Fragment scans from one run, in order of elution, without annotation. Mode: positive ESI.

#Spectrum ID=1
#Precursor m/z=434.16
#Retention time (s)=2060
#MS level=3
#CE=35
mz = 126.870 abundance = 100
mz = 307.968 abundance = 52

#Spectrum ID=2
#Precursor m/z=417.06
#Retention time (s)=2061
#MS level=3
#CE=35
mz = 297.194 abundance = 8
mz = 389.161 abundance = 100

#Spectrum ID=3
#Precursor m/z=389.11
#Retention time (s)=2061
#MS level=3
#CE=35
mz = 251.093 abundance = 2
mz = 268.546 abundance = 3
mz = 269.179 abundance = 30
mz = 293.205 abundance = 43
mz = 305.252 abundance = 2
mz = 311.120 abundance = 4
mz = 323.240 abundance = 97
mz = 335.118 abundance = 21
mz = 353.205 abundance = 41
mz = 371.219 abundance = 100

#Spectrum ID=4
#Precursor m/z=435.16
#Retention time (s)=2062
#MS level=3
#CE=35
mz = 126.971 abundance = 100
mz = 129.219 abundance = 69
mz = 162.877 abundance = 27
mz = 271.045 abundance = 28
mz = 272.140 abundance = 47
mz = 309.108 abundance = 71
mz = 409.657 abundance = 15

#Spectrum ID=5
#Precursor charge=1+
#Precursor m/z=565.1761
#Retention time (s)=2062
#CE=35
mz = 288.997 abundance = 2
mz = 307.001 abundance = 2
mz = 381.072 abundance = 2
mz = 414.418 abundance = 2
mz = 433.077 abundance = 100
mz = 434.205 abundance = 3
mz = 451.353 abundance = 2
mz = 464.180 abundance = 7
mz = 501.659 abundance = 4
mz = 541.081 abundance = 2
mz = 542.595 abundance = 2
mz = 545.049 abundance = 4
mz = 545.920 abundance = 5
mz = 547.491 abundance = 10
mz = 549.900 abundance = 9
mz = 554.840 abundance = 5
mz = 555.716 abundance = 4
mz = 557.740 abundance = 3

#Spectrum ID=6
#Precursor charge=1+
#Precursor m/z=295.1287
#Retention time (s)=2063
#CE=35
mz = 120.016 abundance = 11
mz = 166.026 abundance = 100
mz = 232.015 abundance = 2
mz = 277.178 abundance = 2
mz = 278.157 abundance = 10

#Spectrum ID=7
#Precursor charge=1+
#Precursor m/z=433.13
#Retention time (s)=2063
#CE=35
mz = 126.991 abundance = 100
mz = 162.852 abundance = 12
mz = 270.880 abundance = 16
mz = 288.994 abundance = 31
mz = 307.044 abundance = 27
mz = 370.162 abundance = 2
mz = 371.184 abundance = 3
mz = 397.137 abundance = 5
mz = 414.820 abundance = 5

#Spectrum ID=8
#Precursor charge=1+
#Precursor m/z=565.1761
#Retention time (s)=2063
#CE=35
mz = 221.180 abundance = 10
mz = 228.210 abundance = 7
mz = 250.114 abundance = 8
mz = 306.926 abundance = 9
mz = 377.061 abundance = 38
mz = 414.663 abundance = 9
mz = 433.168 abundance = 34
mz = 434.061 abundance = 94
mz = 435.201 abundance = 100
mz = 445.073 abundance = 16
mz = 464.234 abundance = 60
mz = 501.770 abundance = 54
mz = 529.996 abundance = 25
mz = 532.829 abundance = 8
mz = 543.574 abundance = 18
mz = 544.337 abundance = 17
mz = 545.375 abundance = 15
mz = 546.114 abundance = 32
mz = 547.701 abundance = 60
mz = 549.061 abundance = 7
mz = 550.021 abundance = 77
mz = 550.786 abundance = 31
mz = 552.079 abundance = 27
mz = 553.226 abundance = 9
mz = 555.492 abundance = 54
mz = 557.539 abundance = 31
mz = 558.394 abundance = 17
mz = 560.111 abundance = 14

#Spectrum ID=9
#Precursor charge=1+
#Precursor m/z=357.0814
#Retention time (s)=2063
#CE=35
mz = 147.055 abundance = 43
mz = 158.905 abundance = 5
mz = 184.884 abundance = 9
mz = 199.244 abundance = 3
mz = 227.088 abundance = 4
mz = 259.192 abundance = 10
mz = 266.971 abundance = 3
mz = 292.744 abundance = 9
mz = 294.944 abundance = 3
mz = 308.761 abundance = 6
mz = 311.212 abundance = 10
mz = 320.341 abundance = 5
mz = 321.057 abundance = 8
mz = 338.333 abundance = 15
mz = 339.159 abundance = 100
mz = 348.369 abundance = 31

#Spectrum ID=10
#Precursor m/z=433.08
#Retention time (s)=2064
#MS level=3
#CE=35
mz = 126.993 abundance = 100
mz = 144.721 abundance = 7
mz = 162.872 abundance = 19
mz = 168.946 abundance = 4
mz = 187.056 abundance = 2
mz = 270.933 abundance = 16
mz = 288.943 abundance = 23
mz = 306.984 abundance = 24
mz = 396.301 abundance = 3
mz = 397.273 abundance = 2
mz = 405.247 abundance = 2

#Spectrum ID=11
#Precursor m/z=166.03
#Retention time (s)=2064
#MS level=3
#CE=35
mz = 119.966 abundance = 100
mz = 148.947 abundance = 10

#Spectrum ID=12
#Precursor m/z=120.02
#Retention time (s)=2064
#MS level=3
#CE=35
mz = 93.039 abundance = 100

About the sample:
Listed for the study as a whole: food metagenome, blank sample
Instrument: LTQ-FT (Thermo Fisher Scientific)
Run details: food: Tofu; organism: food metagenome
Data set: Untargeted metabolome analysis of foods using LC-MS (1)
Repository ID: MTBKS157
